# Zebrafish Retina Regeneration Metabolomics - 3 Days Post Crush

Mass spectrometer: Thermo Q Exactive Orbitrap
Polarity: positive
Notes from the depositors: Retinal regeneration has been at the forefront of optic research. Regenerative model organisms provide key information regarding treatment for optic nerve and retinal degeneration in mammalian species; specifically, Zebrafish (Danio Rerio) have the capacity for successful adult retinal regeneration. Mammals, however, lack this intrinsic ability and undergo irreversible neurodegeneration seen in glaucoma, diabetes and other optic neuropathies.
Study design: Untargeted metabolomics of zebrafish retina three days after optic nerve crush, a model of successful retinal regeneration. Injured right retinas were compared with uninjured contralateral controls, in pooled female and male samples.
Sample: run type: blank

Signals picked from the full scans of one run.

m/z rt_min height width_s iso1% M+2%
114.092 12.68 9.2e6 3 - -
122.097 12.68 3.2e6 14 - -
124.087 12.68 2.6e6 24 - -
114.092 12.71 9.4e6 4 - -
137.107 12.71 2.0e5 12 - -
114.092 12.77 9.3e6 4 - -
114.092 12.80 9.4e6 10 - -
135.101 12.82 3.9e6 16 - -
122.097 12.82 3.6e6 5 - -
124.087 12.82 2.7e6 10 - -
114.092 12.83 9.5e6 4 - -
137.107 12.83 1.8e5 5 - -
108.081 12.85 3.2e6 14 - -
108.081 12.90 3.5e6 3 - -
149.117 12.92 6.5e5 576 - -
163.133 12.92 5.4e5 120 - -
137.107 12.94 1.9e5 9 - -
114.092 12.97 9.3e6 12 - -
122.097 12.99 4.1e6 15 - -
114.092 13.08 9.4e6 6 - -
114.092 13.17 9.5e6 5 - -
137.107 13.18 1.9e5 18 - -
114.092 13.22 9.5e6 17 - -
163.133 13.25 5.2e5 7 - -
114.092 13.27 9.4e6 3 - -
135.101 13.27 3.8e6 4 - -
135.101 13.38 3.8e6 23 - -
114.092 13.39 9.2e6 4 - -
163.133 13.39 5.3e5 9 - -
137.107 13.41 1.8e5 5 - -
114.092 13.45 9.5e6 12 - -
114.092 13.50 9.3e6 5 - -
163.133 13.52 5.2e5 15 - -
137.107 13.52 1.9e5 9 - -
122.097 13.55 8.0e6 4 - -
114.092 13.59 9.5e6 5 - -
130.159 13.60 3.9e6 37 - -
185.117 13.64 6.8e4 53 - -
122.097 13.65 1.1e7 5 - -
114.092 13.69 9.4e6 4 - -
122.097 13.76 1.6e7 9 - -
114.092 13.76 9.6e6 12 - -
163.133 13.78 4.9e5 4 - -
130.159 13.85 4.1e6 8 - -
163.133 13.85 5.1e5 17 - -
100.076 13.86 2.6e6 158 - -
137.107 13.86 2.0e5 7 - -
185.117 13.92 6.3e4 20 - -
114.092 13.93 9.5e6 7 - -
135.101 13.95 3.7e6 20 - -
122.097 13.97 3.2e7 6 - -
108.081 13.97 4.9e6 10 - -
164.143 14.00 1.6e6 62 - -
122.094 14.00 2.5e5 16 - -
137.107 14.00 1.9e5 9 - -
149.117 14.02 6.6e5 24 - -
122.096 14.06 3.6e7 3 - -
122.097 14.13 3.9e7 4 - -
108.081 14.13 5.0e6 14 - -
163.133 14.13 5.4e5 5 - -
122.097 14.14 4.0e7 14 - -
130.159 14.14 4.4e6 16 - -
137.107 14.16 1.9e5 15 - -
122.096 14.18 3.9e7 7 - -
122.097 14.23 4.1e7 4 8 -
185.117 14.28 6.7e4 30 - -
130.159 14.32 4.4e6 9 - -
122.097 14.35 4.4e7 6 - -
114.092 14.35 9.9e6 26 - -
114.092 14.44 9.4e6 3 - -
114.092 14.51 1.0e7 16 - -
137.107 14.51 2.2e5 13 - -
122.097 14.53 4.5e7 5 - -
135.102 14.56 3.6e6 5 - -
163.133 14.58 5.3e5 38 - -
122.096 14.61 4.4e7 4 - -
137.107 14.61 2.0e5 6 - -
114.092 14.65 9.8e6 20 - -
123.100 14.68 3.8e6 4 - -
136.112 14.74 3.6e6 62 - -
122.097 14.77 4.5e7 12 - -
122.083 14.82 6.6e4 28 - -
108.081 14.84 4.8e6 5 - -
137.107 14.84 1.9e5 15 - -
122.097 14.88 4.7e7 12 - -
108.081 14.93 4.8e6 7 - -
